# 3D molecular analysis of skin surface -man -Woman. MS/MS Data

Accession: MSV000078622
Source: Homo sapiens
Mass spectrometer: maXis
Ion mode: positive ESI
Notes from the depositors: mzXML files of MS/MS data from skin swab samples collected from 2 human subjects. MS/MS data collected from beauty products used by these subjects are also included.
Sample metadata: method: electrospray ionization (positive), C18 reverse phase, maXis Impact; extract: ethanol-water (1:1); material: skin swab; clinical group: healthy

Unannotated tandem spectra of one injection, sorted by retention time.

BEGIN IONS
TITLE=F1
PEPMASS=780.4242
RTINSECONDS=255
235.095 83
301.105 75
324.058 96
325.100 79
338.160 66
383.222 83
405.035 75
407.209 77
418.158 79
419.164 75
421.240 66
423.203 70
435.260 66
449.248 92
455.258 89
465.246 74
606.160 68
619.735 89
635.135 83
696.237 75
723.402 77
739.188 96
750.290 72
770.255 77
777.380 100
777.424 68
777.758 94
778.460 70
END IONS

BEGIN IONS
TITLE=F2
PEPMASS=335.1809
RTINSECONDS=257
111.080 17
120.086 18
123.047 20
143.111 15
151.074 21
153.091 7
179.083 15
180.062 19
185.132 20
198.092 15
240.237 18
243.870 22
253.179 21
265.132 13
271.198 16
273.171 10
279.960 23
283.085 24
292.182 20
303.136 26
303.805 6
306.991 28
307.224 25
317.130 14
317.205 17
333.160 36
333.204 22
335.183 100
END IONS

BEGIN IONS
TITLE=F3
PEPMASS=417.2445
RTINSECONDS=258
191.067 85
193.046 30
213.115 27
216.901 35
231.114 28
233.067 31
234.067 36
240.028 27
247.041 28
253.125 31
261.113 28
263.101 31
287.064 37
288.871 33
303.094 32
309.090 30
319.108 34
327.129 36
341.199 38
347.201 38
351.214 38
382.132 31
385.165 31
397.194 31
399.240 30
401.103 27
415.208 31
417.245 100
END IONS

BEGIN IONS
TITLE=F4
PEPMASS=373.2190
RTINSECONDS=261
98.068 27
125.099 30
127.035 37
139.872 36
185.118 33
187.078 28
198.186 100
199.091 30
208.084 30
217.073 28
239.762 25
242.101 28
242.210 45
256.151 39
257.082 29
276.113 32
282.085 26
290.795 32
293.176 28
308.104 30
309.206 37
337.911 26
353.104 26
356.196 31
357.176 27
357.245 25
368.133 34
371.148 29
END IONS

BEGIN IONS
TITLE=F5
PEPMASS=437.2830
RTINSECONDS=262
106.102 46
131.000 34
139.851 40
153.096 51
154.063 42
167.066 49
184.133 44
184.801 72
209.156 44
221.080 55
264.135 33
265.022 35
265.161 81
277.113 51
277.136 40
307.147 42
359.196 38
374.257 53
375.218 36
401.242 46
405.227 45
416.803 35
417.242 36
418.263 37
419.208 45
434.658 46
435.237 63
435.274 100
END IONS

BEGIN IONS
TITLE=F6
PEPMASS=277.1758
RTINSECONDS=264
152.110 26
160.029 29
183.103 17
201.163 25
206.008 23
214.836 22
232.132 20
235.098 28
237.156 30
245.040 27
246.219 5
257.242 25
259.167 24
261.122 19
275.129 25
277.177 100
END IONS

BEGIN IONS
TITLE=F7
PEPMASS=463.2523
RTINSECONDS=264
136.080 77
137.064 75
166.193 62
177.104 87
211.159 78
217.124 73
219.137 90
221.240 90
227.113 77
227.912 93
231.123 88
233.075 78
245.142 83
251.167 75
252.173 92
277.070 97
289.172 70
290.707 100
350.197 60
361.131 70
391.204 77
412.487 87
443.856 95
446.220 67
447.210 97
447.291 72
460.702 82
461.250 88
END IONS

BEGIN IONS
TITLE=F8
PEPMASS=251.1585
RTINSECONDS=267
84.958 13
93.098 17
96.037 13
119.020 16
122.018 11
136.053 14
137.132 14
152.951 17
153.093 12
159.079 4
174.050 15
199.060 16
199.217 9
203.246 12
222.129 9
231.047 15
233.030 11
239.097 12
249.003 16
249.145 3
249.153 15
251.162 100
END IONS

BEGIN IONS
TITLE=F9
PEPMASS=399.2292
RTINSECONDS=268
155.152 43
175.115 35
183.138 42
193.085 35
199.108 44
201.163 35
207.877 43
216.054 51
243.211 43
246.878 58
256.139 57
257.146 35
281.240 33
296.200 30
326.100 34
342.695 52
343.108 39
347.194 36
358.089 37
362.278 33
379.283 44
379.312 51
381.222 34
396.227 36
397.191 54
397.230 65
397.265 31
399.234 100
END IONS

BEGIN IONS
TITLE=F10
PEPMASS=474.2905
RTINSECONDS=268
129.093 71
133.097 69
154.100 56
233.076 71
234.073 66
271.148 56
279.161 57
283.142 54
309.206 59
333.157 75
336.136 65
339.127 50
342.165 68
363.146 57
377.276 46
393.234 62
417.218 51
430.911 53
436.332 59
444.192 100
455.182 66
457.223 68
458.138 46
458.236 54
459.289 51
471.189 51
472.213 57
472.326 47
END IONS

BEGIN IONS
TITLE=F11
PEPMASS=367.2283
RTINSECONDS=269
123.009 29
123.082 22
136.085 20
141.014 18
161.101 23
175.116 27
193.121 17
195.101 24
201.148 41
206.094 16
208.935 14
219.093 15
267.155 20
287.095 19
296.142 12
297.181 20
305.173 20
315.086 22
329.220 16
331.205 26
333.194 13
347.197 23
349.203 33
350.234 15
360.726 20
365.138 100
365.184 39
365.235 19
END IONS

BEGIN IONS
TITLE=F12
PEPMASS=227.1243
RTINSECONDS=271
106.063 13
110.096 18
110.868 27
117.074 21
127.071 26
161.131 19
171.031 20
180.174 44
193.163 17
205.041 10
207.144 25
209.119 14
209.141 11
209.183 18
210.183 13
211.127 25
227.125 100
END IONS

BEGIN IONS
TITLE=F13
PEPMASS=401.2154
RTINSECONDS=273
109.106 27
111.082 28
135.038 21
186.005 20
193.124 18
203.053 21
213.142 27
227.138 31
233.125 24
245.062 21
247.166 18
281.140 20
285.122 16
293.170 20
301.143 26
307.089 17
313.117 22
339.131 18
345.213 25
355.116 19
365.225 19
379.142 18
383.207 17
384.134 17
387.245 20
398.088 23
399.192 21
401.214 100
END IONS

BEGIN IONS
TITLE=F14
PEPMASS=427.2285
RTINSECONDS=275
99.040 6
102.062 8
108.088 8
116.081 10
117.857 8
151.108 8
158.101 7
167.110 10
167.213 7
171.112 10
175.113 8
177.083 9
189.044 7
191.151 8
217.138 6
231.120 7
243.118 7
260.830 7
359.287 7
366.682 8
377.435 7
393.258 7
401.135 8
408.242 7
409.079 7
413.203 6
425.323 10
427.232 100
END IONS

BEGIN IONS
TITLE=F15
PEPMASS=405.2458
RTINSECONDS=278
106.084 6
111.084 6
125.097 10
137.071 7
143.111 8
171.091 9
198.950 6
206.059 6
207.146 7
217.140 17
227.127 23
228.124 6
229.142 9
237.018 6
245.142 21
246.146 5
247.139 6
265.134 6
269.176 5
278.134 6
297.157 7
326.086 6
369.219 35
387.089 6
387.235 100
388.244 22
388.285 6
403.254 7
END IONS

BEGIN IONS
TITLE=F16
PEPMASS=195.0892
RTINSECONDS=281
107.058 32
121.109 27
130.920 29
135.121 40
137.102 49
147.050 35
150.949 30
159.079 34
159.134 7
162.062 28
193.147 100
END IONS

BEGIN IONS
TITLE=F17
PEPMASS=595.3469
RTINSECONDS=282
102.009 44
131.052 36
131.874 32
163.037 33
168.079 30
221.133 34
225.156 34
269.182 39
277.093 32
292.128 35
311.155 34
375.238 36
387.157 34
405.163 38
408.258 41
453.243 32
479.268 32
525.608 32
540.316 34
557.306 39
576.517 61
579.465 33
582.847 38
585.320 36
592.313 47
593.332 94
595.344 70
595.351 100
END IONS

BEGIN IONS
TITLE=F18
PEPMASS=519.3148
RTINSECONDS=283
196.047 90
206.065 66
227.062 78
237.865 93
251.162 69
261.161 76
275.079 62
282.088 93
295.190 62
311.042 97
318.177 60
331.162 69
337.132 88
351.166 64
364.170 59
384.688 76
400.457 88
403.250 100
417.226 64
433.232 72
453.307 62
478.074 60
482.357 93
485.330 76
492.247 67
498.471 59
513.153 64
517.266 69
END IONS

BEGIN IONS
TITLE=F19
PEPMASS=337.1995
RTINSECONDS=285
133.102 12
137.132 39
169.100 26
177.088 43
185.083 18
196.039 40
218.787 25
226.957 23
229.130 36
235.226 15
238.147 44
257.003 24
264.012 15
288.087 35
297.688 20
299.198 29
300.373 41
301.181 28
311.056 36
319.232 31
319.282 22
321.166 36
321.194 29
328.707 43
335.148 33
335.195 62
335.225 25
337.200 100
END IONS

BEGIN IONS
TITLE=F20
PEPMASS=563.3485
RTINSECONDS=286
102.068 51
132.107 58
137.108 52
151.064 54
183.117 69
236.115 49
243.143 58
249.097 52
250.806 52
265.172 55
279.117 48
291.152 48
305.117 49
323.181 61
325.155 47
365.189 57
375.210 48
379.804 69
444.191 49
447.263 48
449.249 63
476.422 56
499.193 54
503.295 100
529.301 49
561.346 62
561.561 56
561.670 49
END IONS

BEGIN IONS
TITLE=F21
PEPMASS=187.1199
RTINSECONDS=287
116.949 24
123.080 33
126.956 47
145.106 32
146.057 37
168.066 40
185.064 31
187.121 100
END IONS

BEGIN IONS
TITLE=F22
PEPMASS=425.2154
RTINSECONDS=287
119.083 34
163.060 34
193.035 28
195.098 36
201.988 34
205.100 33
221.074 34
241.145 22
248.752 45
251.168 31
267.096 39
271.139 38
276.070 43
291.091 21
300.770 33
303.167 25
313.163 30
333.223 27
355.329 35
356.167 36
357.084 22
366.141 34
405.231 29
409.236 28
410.138 34
423.224 41
423.269 36
425.212 100
END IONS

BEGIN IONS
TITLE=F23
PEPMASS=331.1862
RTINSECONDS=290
97.932 53
121.100 71
125.068 63
149.060 58
167.074 95
177.086 100
179.104 66
183.165 71
184.055 66
195.100 66
196.100 60
223.757 63
243.099 77
252.912 40
253.099 87
257.120 100
269.198 58
271.076 52
271.164 66
274.119 55
274.966 87
277.912 52
294.203 58
297.232 56
311.214 44
314.170 53
319.104 84
329.169 61
END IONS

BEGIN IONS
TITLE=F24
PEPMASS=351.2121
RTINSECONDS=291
109.062 16
133.863 9
146.997 9
149.111 14
153.017 12
165.130 10
209.044 16
233.152 13
235.137 13
250.948 9
251.124 11
253.036 11
261.084 11
281.864 16
287.138 17
287.229 12
289.169 12
315.120 14
315.170 15
316.234 8
317.226 14
326.114 10
330.047 10
330.188 10
334.215 15
349.146 13
349.200 15
351.210 100
END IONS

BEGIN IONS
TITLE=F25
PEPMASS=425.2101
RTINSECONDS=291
105.069 24
131.089 18
140.993 20
142.079 18
177.046 18
205.046 15
205.072 15
209.199 16
275.135 17
289.162 17
301.972 16
306.214 16
323.170 19
324.158 16
324.664 18
341.293 16
351.196 16
355.168 20
363.180 17
367.013 19
371.196 15
405.216 18
407.240 15
407.281 18
423.189 16
423.236 35
423.264 15
425.211 100
END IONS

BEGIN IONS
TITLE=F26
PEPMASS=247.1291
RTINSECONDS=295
116.049 41
134.017 9
135.050 79
136.050 83
184.869 76
194.049 100
205.135 76
207.000 81
209.122 10
231.099 48
245.094 69
END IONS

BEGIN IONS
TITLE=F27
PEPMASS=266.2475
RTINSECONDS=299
96.062 26
105.069 82
126.099 86
133.982 65
147.187 9
152.083 67
156.001 74
157.057 88
168.061 56
180.899 100
190.043 54
194.134 84
205.976 77
223.031 91
226.151 56
231.208 77
245.102 81
248.943 68
249.131 82
END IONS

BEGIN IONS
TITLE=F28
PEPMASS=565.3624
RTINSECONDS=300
133.083 25
139.075 49
153.089 30
159.076 24
175.840 28
253.118 32
289.138 24
294.175 25
306.164 30
321.112 22
339.185 23
371.140 25
376.186 22
383.428 23
389.230 38
404.926 28
407.224 26
423.284 25
475.184 22
491.125 27
535.814 21
539.963 25
554.822 24
562.212 21
562.353 23
563.241 24
563.351 100
565.362 47
END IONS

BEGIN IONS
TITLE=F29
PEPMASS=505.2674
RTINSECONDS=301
151.039 49
172.173 45
181.094 41
181.132 44
220.181 44
221.166 45
229.094 48
239.106 41
241.154 52
251.115 47
265.132 41
287.125 42
291.145 46
309.976 44
339.193 46
348.136 51
378.135 43
380.728 43
384.204 46
391.727 47
395.193 49
401.186 41
413.175 59
435.260 49
467.166 43
477.717 53
485.256 41
503.287 100
END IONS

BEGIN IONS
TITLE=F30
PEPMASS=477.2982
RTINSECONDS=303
139.108 41
150.102 44
156.105 51
167.072 49
189.094 46
192.983 46
213.124 41
247.135 39
273.109 45
284.104 50
287.084 50
295.177 40
328.895 41
331.231 38
347.147 48
363.206 42
391.152 45
404.695 46
452.227 43
454.252 48
457.210 51
457.265 40
461.262 74
466.233 52
470.567 50
475.224 40
475.268 62
477.296 100
END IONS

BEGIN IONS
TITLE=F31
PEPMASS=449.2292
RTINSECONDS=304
135.109 48
137.057 43
201.149 51
204.013 80
215.128 44
227.128 60
241.052 45
265.132 43
269.976 60
315.039 46
329.184 48
335.202 55
345.209 39
353.246 37
354.268 48
365.254 39
375.253 46
384.657 51
394.173 44
415.232 38
431.320 46
432.226 38
432.292 40
434.252 38
447.228 88
447.258 60
447.271 100
447.326 52
END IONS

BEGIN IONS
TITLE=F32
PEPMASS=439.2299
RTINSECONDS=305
125.095 15
130.095 15
131.091 25
150.097 19
150.141 16
165.020 16
165.086 20
192.176 15
227.167 21
229.146 12
243.078 16
261.110 19
295.150 13
298.159 23
319.182 19
327.183 17
336.172 12
345.146 16
386.130 13
400.936 17
423.281 16
424.285 11
429.755 23
431.370 12
436.265 17
437.191 21
437.263 22
439.230 100
END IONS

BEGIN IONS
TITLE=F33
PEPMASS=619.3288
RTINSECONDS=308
185.072 26
227.125 29
228.131 29
231.108 27
236.941 32
277.166 26
335.227 26
397.444 36
398.222 29
411.218 28
425.211 27
426.271 27
429.264 27
486.813 31
501.274 31
508.604 28
530.245 31
540.732 33
561.391 30
601.328 47
602.255 31
607.772 29
611.054 34
612.330 31
616.354 43
617.280 27
617.367 52
619.325 100
END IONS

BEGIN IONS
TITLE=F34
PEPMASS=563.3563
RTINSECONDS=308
177.057 30
184.077 27
197.088 40
209.124 27
228.131 26
229.142 31
274.152 26
307.123 25
355.168 45
370.200 26
371.156 63
373.177 24
381.043 26
383.210 44
387.194 28
393.170 28
397.243 32
400.150 24
415.735 24
441.490 30
505.337 27
507.317 24
510.568 28
527.334 24
527.366 37
561.328 100
561.335 60
563.355 72
END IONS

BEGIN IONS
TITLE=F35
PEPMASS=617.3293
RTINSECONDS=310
117.048 52
122.068 49
227.127 100
228.131 48
241.142 59
245.147 60
295.105 48
311.214 61
315.951 50
319.186 50
376.978 47
379.208 55
382.719 50
399.291 48
412.192 65
413.219 80
415.227 55
419.995 56
445.262 59
459.216 55
463.089 49
475.667 57
578.105 66
583.315 49
586.847 57
601.315 57
615.194 49
615.341 74
END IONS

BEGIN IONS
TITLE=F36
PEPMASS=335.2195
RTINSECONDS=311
129.073 22
137.060 17
149.057 19
162.009 9
173.106 7
181.952 19
185.129 21
191.104 22
194.115 18
212.901 27
241.089 20
243.140 19
249.006 24
249.034 20
251.121 13
255.133 15
277.163 23
295.009 8
298.276 25
317.159 16
325.058 23
333.204 7
335.220 100
END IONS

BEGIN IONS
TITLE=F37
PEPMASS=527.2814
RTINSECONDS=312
106.067 18
120.993 12
125.095 15
135.079 16
157.082 15
171.041 22
253.147 11
261.119 16
263.130 13
280.273 12
286.083 15
293.214 12
299.280 15
316.288 16
317.297 15
318.170 15
347.175 14
360.042 12
454.138 11
457.094 18
465.086 12
473.971 12
489.161 14
494.360 15
502.277 22
524.330 22
525.270 14
527.286 100
END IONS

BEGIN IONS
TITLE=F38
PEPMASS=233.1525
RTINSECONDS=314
122.104 29
135.052 26
173.127 27
195.073 31
197.027 20
231.126 22
233.150 100
END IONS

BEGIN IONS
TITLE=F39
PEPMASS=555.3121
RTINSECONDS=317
121.030 44
164.992 27
201.997 36
203.033 36
214.262 29
218.081 38
259.171 32
277.216 24
279.204 28
287.118 30
310.997 26
321.073 28
349.110 35
362.175 48
396.944 32
441.866 34
500.272 30
501.823 37
516.309 25
517.350 44
518.319 32
528.295 35
530.607 36
530.960 48
531.282 36
538.273 36
553.238 29
555.310 100
END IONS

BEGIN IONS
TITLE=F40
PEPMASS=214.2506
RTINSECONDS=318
99.926 16
157.112 15
159.157 13
163.088 13
167.018 16
190.967 19
195.145 19
195.165 7
214.252 100
END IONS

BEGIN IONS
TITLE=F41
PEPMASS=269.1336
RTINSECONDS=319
111.084 11
121.035 13
121.103 4
121.974 8
126.059 9
127.006 8
135.054 6
144.017 12
144.091 12
161.136 10
175.105 7
189.158 5
209.082 4
209.151 10
209.940 12
211.196 6
224.235 15
227.098 9
237.202 12
242.259 9
244.847 6
250.192 12
251.162 8
254.243 15
260.142 12
266.115 10
267.155 22
269.136 100
END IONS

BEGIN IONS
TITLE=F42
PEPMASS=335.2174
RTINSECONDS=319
109.067 11
127.073 11
133.106 8
142.137 7
181.797 6
189.049 11
204.033 7
221.142 10
222.043 17
223.130 8
228.899 9
233.879 6
237.070 12
246.144 6
250.138 13
295.139 9
313.036 6
313.265 6
319.190 9
331.220 10
332.271 12
333.160 10
333.174 8
333.198 32
335.221 100
END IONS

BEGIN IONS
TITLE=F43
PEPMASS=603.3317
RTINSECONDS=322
125.100 37
135.084 46
156.091 36
171.010 34
207.112 32
219.075 32
220.093 45
228.065 39
293.180 36
307.141 41
337.194 46
353.194 32
357.660 38
375.114 35
383.265 37
425.191 42
447.221 39
485.273 37
540.422 34
546.249 48
550.430 32
559.771 47
560.336 43
587.358 36
597.303 33
601.342 39
601.372 34
603.337 100
END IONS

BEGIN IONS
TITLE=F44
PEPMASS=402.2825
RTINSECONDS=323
124.082 49
174.080 74
222.084 100
245.077 54
270.244 88
271.252 91
273.171 59
282.279 41
291.149 33
293.180 51
300.146 14
301.837 34
312.033 33
314.661 57
322.219 47
343.145 46
347.186 54
351.185 34
351.255 57
364.676 63
381.704 14
382.155 13
382.287 62
383.256 42
384.196 62
386.228 45
387.265 32
402.277 46
END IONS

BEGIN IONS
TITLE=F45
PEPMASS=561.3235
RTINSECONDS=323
107.080 46
111.044 44
227.128 37
245.140 46
265.129 50
272.067 40
277.196 38
297.180 39
331.169 56
337.198 45
355.205 83
369.226 44
373.224 65
377.199 39
383.214 45
387.236 68
401.212 57
403.238 49
408.221 47
434.285 42
436.232 50
463.268 47
525.301 100
544.323 69
545.309 46
558.313 56
559.268 44
559.329 97
END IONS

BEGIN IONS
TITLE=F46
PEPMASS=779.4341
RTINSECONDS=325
125.100 11
144.115 9
245.174 10
270.101 12
280.140 11
293.180 10
303.982 13
365.128 10
388.178 9
412.981 12
428.687 10
475.176 10
485.265 11
525.504 13
532.498 10
539.276 14
543.328 11
547.232 11
587.812 9
600.864 9
630.339 12
635.314 13
680.914 14
759.452 11
776.421 13
777.405 9
777.563 10
779.441 100
END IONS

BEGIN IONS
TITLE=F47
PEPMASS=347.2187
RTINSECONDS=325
135.049 70
225.153 73
226.212 69
230.075 69
233.195 44
235.168 48
274.967 33
280.266 97
283.964 47
296.776 100
300.825 34
302.132 30
327.212 67
332.163 48
343.079 8
343.186 36
345.158 67
345.204 66
345.291 81
347.219 66
END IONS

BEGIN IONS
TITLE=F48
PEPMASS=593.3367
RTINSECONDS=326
116.955 51
151.071 51
171.108 51
189.123 52
193.113 48
195.106 58
209.802 68
234.086 49
243.767 53
249.157 72
269.787 51
291.166 53
295.150 51
305.222 48
335.188 57
336.220 51
369.190 62
384.224 68
415.257 49
474.517 49
479.303 54
536.520 78
559.380 52
573.377 49
577.349 62
590.421 52
591.669 58
593.339 100
END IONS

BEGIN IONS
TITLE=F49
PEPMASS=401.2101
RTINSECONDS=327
165.079 54
171.140 30
185.123 72
192.137 51
235.025 93
249.144 46
269.182 65
270.245 91
283.169 51
286.148 100
290.165 95
305.994 26
315.163 74
315.817 23
326.949 65
355.213 74
359.231 63
372.225 63
377.106 54
383.662 79
383.787 28
390.169 56
395.099 18
397.928 68
398.433 23
399.220 72
399.255 60
END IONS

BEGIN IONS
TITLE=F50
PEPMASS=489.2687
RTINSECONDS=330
129.057 48
139.155 71
164.080 38
171.143 35
183.052 33
201.180 42
221.107 48
221.160 38
228.835 48
251.172 45
267.217 33
295.191 48
318.163 37
319.033 44
321.152 44
336.150 39
363.157 42
375.110 41
379.816 55
433.232 40
450.286 37
467.769 55
471.317 34
486.269 35
486.335 38
486.790 58
487.259 100
489.264 66
END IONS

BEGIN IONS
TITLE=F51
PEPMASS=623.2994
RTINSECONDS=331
78.001 23
131.086 23
160.047 30
189.060 21
212.129 21
229.154 29
238.159 20
259.106 20
265.213 20
268.109 21
332.231 29
337.107 26
353.269 23
375.210 27
457.175 20
462.023 21
469.229 26
504.202 25
521.100 26
525.152 23
604.010 22
616.434 20
619.390 25
620.433 22
621.318 23
621.327 20
621.406 60
623.304 100
END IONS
